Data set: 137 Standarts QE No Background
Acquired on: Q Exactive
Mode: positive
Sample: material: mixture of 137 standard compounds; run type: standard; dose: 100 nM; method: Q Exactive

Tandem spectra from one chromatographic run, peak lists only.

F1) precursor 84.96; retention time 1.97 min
       m/z     I(rel)
   84.9603        100
   85.0290         12
   85.0653         28

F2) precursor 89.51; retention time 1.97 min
       m/z     I(rel)
   77.9993         23
   87.0046        100

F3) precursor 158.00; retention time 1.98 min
       m/z     I(rel)
   78.9976         13
   79.0219          1
   97.0080         27
  102.0919          2
  106.9923         95
  111.9692          2
  125.0026        100
  158.0030          5

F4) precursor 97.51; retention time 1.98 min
       m/z     I(rel)
   76.9986         51
   77.9885          3
   78.9503          3
   79.0218          9
   79.0547          3
   79.9494          9
   86.0036        100
   90.9485          8
   95.0092         27

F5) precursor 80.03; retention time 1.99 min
       m/z     I(rel)
   76.9990        100
   77.9884         36

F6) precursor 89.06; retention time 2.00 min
       m/z     I(rel)
   76.9989          4
   77.9994         28
   86.0037          6
   87.0046        100

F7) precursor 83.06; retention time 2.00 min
       m/z     I(rel)
   80.0349         27
   83.0608        100

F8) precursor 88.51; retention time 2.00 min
       m/z     I(rel)
   76.9988         50
   77.9882          6
   79.0218          9
   86.0038        100

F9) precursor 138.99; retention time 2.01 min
       m/z     I(rel)
   79.0219          3
   79.9495         24
   84.9603          2
   97.9599         10
  114.9712          4
  115.9703        100
  116.9723          4
  121.0287          9

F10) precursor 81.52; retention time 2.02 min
       m/z     I(rel)
   79.0184        100
   79.0549         94
   79.9854         11

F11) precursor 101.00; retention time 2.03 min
       m/z     I(rel)
   82.0116          8
   82.9422          5
   83.0497        100
   89.0026         19
   89.0878          4
   90.0014          5
   98.0078          4
  101.0037         14

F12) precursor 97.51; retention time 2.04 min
       m/z     I(rel)
   76.9986         50
   78.9504          2
   79.0219          8
   79.0548          2
   79.9494          8
   84.0246          2
   86.0037        100
   90.9482          3
   92.0040          2
   95.0091         22

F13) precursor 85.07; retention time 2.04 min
       m/z     I(rel)
   84.9602        100
   85.0289         13
   85.0654         29

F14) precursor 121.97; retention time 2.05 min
       m/z     I(rel)
   80.9456         74
   98.9560         22
  116.9664        100

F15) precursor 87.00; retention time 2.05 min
       m/z     I(rel)
   77.9996        100

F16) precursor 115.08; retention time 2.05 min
       m/z     I(rel)
   87.0446          6
   90.9480          5
   97.0653        100

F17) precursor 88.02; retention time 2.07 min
       m/z     I(rel)
   76.9988         42
   77.9887          5
   79.0222          4
   86.0037        100
   88.0220          9

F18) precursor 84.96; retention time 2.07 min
       m/z     I(rel)
   78.9321          1
   84.9602        100

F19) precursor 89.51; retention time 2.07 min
       m/z     I(rel)
   77.9994         24
   87.0047        100

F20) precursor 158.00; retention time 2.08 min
       m/z     I(rel)
   78.9976         15
   97.0080         24
  102.0917          2
  106.9923         88
  111.9687          1
  116.9665          1
  125.0027        100
  158.0024          4

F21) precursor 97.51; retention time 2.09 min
       m/z     I(rel)
   76.9987         56
   78.9505          4
   79.9494         13
   86.0037        100
   88.9529          4
   90.9482          6
   95.0092         27

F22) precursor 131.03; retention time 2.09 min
       m/z     I(rel)
   88.0193          2
   89.0601          2
   89.9404        100
   90.9481          9
   95.0859          2
  107.9508         90
  112.9563          3
  113.9642          3
  113.9990         35
  116.9665          2
  125.9611         54
  128.0792          2
  128.8690          2

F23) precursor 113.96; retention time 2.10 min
       m/z     I(rel)
   79.0549          8
   86.0603          3
   90.9482        100
   91.0580         19
   96.0813          3
  100.9431          1
  108.9587          6
  113.9640         48

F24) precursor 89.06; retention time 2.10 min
       m/z     I(rel)
   77.9993         21
   86.0036          5
   87.0046        100

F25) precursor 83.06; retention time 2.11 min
       m/z     I(rel)
   80.0350         42
   83.0609        100

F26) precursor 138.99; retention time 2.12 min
       m/z     I(rel)
   79.0219          2
   79.9495         25
   83.0500          2
   84.9603          2
   93.0703          1
   97.9598          9
  114.9709          2
  115.9703        100
  116.9728          4
  121.0288          9
  121.1011          2

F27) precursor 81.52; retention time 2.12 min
       m/z     I(rel)
   79.0184         91
   79.0547        100

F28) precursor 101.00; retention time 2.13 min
       m/z     I(rel)
   77.9971          3
   82.0116          5
   82.9428          5
   83.0497        100
   83.0861          4
   87.0019          4
   89.0024          7
  101.0036         13

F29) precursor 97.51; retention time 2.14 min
       m/z     I(rel)
   76.9985         47
   79.0218         15
   79.0548          7
   79.9495         14
   86.0037        100
   90.9482         12
   95.0094         23

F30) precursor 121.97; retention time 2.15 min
       m/z     I(rel)
   80.9456         73
   98.9560         19
  116.9664        100

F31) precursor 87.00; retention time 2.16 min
       m/z     I(rel)
   77.9992        100

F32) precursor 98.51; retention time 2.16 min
       m/z     I(rel)
   77.9994         17
   79.0547          1
   80.9457         17
   81.0703          8
   86.0044          1
   87.0046        100
   90.9481          7
   96.0099          8

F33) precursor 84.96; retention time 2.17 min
       m/z     I(rel)
   82.4768          1
   84.9603        100

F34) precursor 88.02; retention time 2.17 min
       m/z     I(rel)
   76.9988         56
   79.0183          6
   85.0074          6
   86.0036        100
   88.0223         32

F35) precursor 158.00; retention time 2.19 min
       m/z     I(rel)
   78.9977         11
   97.0080         29
  102.0918          5
  106.9923         92
  111.9685          1
  125.0026        100
  158.0027          5

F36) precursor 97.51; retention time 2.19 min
       m/z     I(rel)
   76.9986         48
   78.9508          4
   79.0218          7
   79.0547          5
   79.9494          9
   86.0035        100
   90.9482         17
   95.0097         24

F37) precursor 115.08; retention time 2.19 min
       m/z     I(rel)
   90.9481          6
   91.9488          5
   97.0288          6
   97.0651        100

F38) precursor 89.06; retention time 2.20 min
       m/z     I(rel)
   76.9988          3
   77.9994         21
   86.0043          3
   87.0045        100

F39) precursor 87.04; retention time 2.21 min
       m/z     I(rel)
   77.9993         90
   85.0076        100

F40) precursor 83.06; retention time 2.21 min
       m/z     I(rel)
   78.0020         11
   80.0350         25
   83.0609        100

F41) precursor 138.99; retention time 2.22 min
       m/z     I(rel)
   79.0220          3
   79.9494         28
   84.9605          2
   93.0705          3
   97.9598         11
  114.9713          4
  115.9703        100
  116.9723          3
  121.0286         10
  121.1014          2

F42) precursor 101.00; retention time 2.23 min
       m/z     I(rel)
   81.0145          2
   82.0116         10
   82.9425          4
   83.0497        100
   83.0859          4
   87.0021          3
   89.0023         25
   98.0077         15
  101.0033          9

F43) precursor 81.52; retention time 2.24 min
       m/z     I(rel)
   79.0184        100
   79.0548         93

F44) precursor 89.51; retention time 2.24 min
       m/z     I(rel)
   75.4967          5
   77.9994         25
   87.0046        100
   87.5058          3

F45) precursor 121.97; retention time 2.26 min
       m/z     I(rel)
   80.9456         77
   98.9560         22
  116.9664        100

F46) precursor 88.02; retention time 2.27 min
       m/z     I(rel)
   76.9986         40
   79.0222          5
   85.8893          5
   86.0034        100
   88.0221         25

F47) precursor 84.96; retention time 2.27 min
       m/z     I(rel)
   80.0568          1
   84.9603        100

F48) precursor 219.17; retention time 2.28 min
       m/z     I(rel)
   89.0600         15
   95.8774         12
  154.9308         25
  172.9423         28
  177.9328         15
  190.9541         27
  195.9434        100
  203.1440         94

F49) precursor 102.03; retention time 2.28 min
       m/z     I(rel)
   78.9977         46
   79.0185         61
   84.0531         15
   88.0236         15
   97.0081        100

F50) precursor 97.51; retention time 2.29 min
       m/z     I(rel)
   76.9985         43
   79.0220          7
   79.0546          4
   79.9495         20
   86.0042        100
   86.0077         24
   88.9589          4
   90.9485          7
   95.0092         32

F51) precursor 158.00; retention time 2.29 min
       m/z     I(rel)
   78.9977         12
   80.0254          1
   97.0081         20
  102.0917          4
  106.9923         80
  125.0026        100
  158.0030          6

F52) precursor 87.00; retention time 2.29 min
       m/z     I(rel)
   77.9995        100

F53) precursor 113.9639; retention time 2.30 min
       m/z     I(rel)
   79.0548          3
   86.0606          2
   90.9482        100
   91.0579         16
   96.0812          6
  108.9586          7
  113.9640         43

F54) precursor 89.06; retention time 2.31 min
       m/z     I(rel)
   76.9989          1
   77.9994         26
   86.0041          2
   87.0046        100
   89.0602          1

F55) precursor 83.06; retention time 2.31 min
       m/z     I(rel)
   80.0350         48
   83.0610        100

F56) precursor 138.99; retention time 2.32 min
       m/z     I(rel)
   79.0218          2
   79.9494         25
   83.0498          3
   84.9600          1
   97.9598         11
  111.0442          1
  114.9710          4
  115.9703        100
  116.9720          3
  121.0286         11
  121.1011          1

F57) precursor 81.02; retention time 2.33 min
       m/z     I(rel)
   79.0185          3
   79.0548         10
   81.0176        100

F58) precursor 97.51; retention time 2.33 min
       m/z     I(rel)
   76.9984         49
   77.0028          6
   79.0218         10
   79.0547          6
   79.9494         12
   86.0040        100
   86.0074         51
   88.9529          5
   90.9481          8
   95.0094         32

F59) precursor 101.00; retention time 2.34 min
       m/z     I(rel)
   82.0117          5
   82.9424          5
   83.0498        100
   83.0860          3
   84.0897          2
   87.0021          6
   89.0027         25
   98.0077          5
  101.0036          6

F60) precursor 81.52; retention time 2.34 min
       m/z     I(rel)
   79.0186        100
   79.0549         91

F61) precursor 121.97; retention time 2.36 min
       m/z     I(rel)
   80.9456         75
   98.9560         21
  116.9664        100

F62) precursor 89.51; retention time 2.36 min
       m/z     I(rel)
   75.4967          5
   77.9994         23
   87.0046        100
   87.5059          2

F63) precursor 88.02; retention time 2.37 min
       m/z     I(rel)
   76.9988         29
   86.0033        100
   86.0080         16
   88.0222         30

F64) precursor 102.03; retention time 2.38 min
       m/z     I(rel)
   78.9977         16
   79.0185        100
   84.0532         18
   88.0238         33
   97.0084         61

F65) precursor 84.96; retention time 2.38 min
       m/z     I(rel)
   82.4768          1
   84.9603        100

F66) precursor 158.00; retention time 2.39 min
       m/z     I(rel)
   78.9975         14
   95.0860          2
   97.0080         23
  102.0917          5
  106.9923         84
  111.9688          2
  112.9690          1
  113.9641          1
  125.0027        100
  158.0032          4

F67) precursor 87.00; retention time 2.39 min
       m/z     I(rel)
   77.9999         69
   85.0073        100

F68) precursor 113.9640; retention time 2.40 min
       m/z     I(rel)
   79.0549          6
   86.0609          2
   90.9482        100
   91.0580         16
   96.0813          3
   97.0652          3
  102.1047          1
  108.9586          8
  113.9640         49

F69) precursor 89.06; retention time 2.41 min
       m/z     I(rel)
   76.9990          1
   77.9994         25
   86.0041          1
   87.0046        100

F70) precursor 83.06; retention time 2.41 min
       m/z     I(rel)
   80.0349         49
   83.0609        100

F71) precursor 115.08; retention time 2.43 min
       m/z     I(rel)
   79.0549          6
   91.9489          4
   97.0652        100

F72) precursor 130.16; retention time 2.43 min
       m/z     I(rel)
   77.9994          1
   78.9977          6
   84.0452          1
   85.0076          1
   87.0045          8
   88.9531         15
   97.0081         18
  113.9640          2
  120.0240          2
  130.1591        100

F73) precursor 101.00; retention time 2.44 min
       m/z     I(rel)
   82.0117          9
   83.0497        100
   84.0893          2
   87.0022          5
   87.0069          2
   89.0025         15
   91.0166          2
   98.0077         11
  101.0036          8

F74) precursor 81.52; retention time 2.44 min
       m/z     I(rel)
   79.0185        100
   79.0548         72
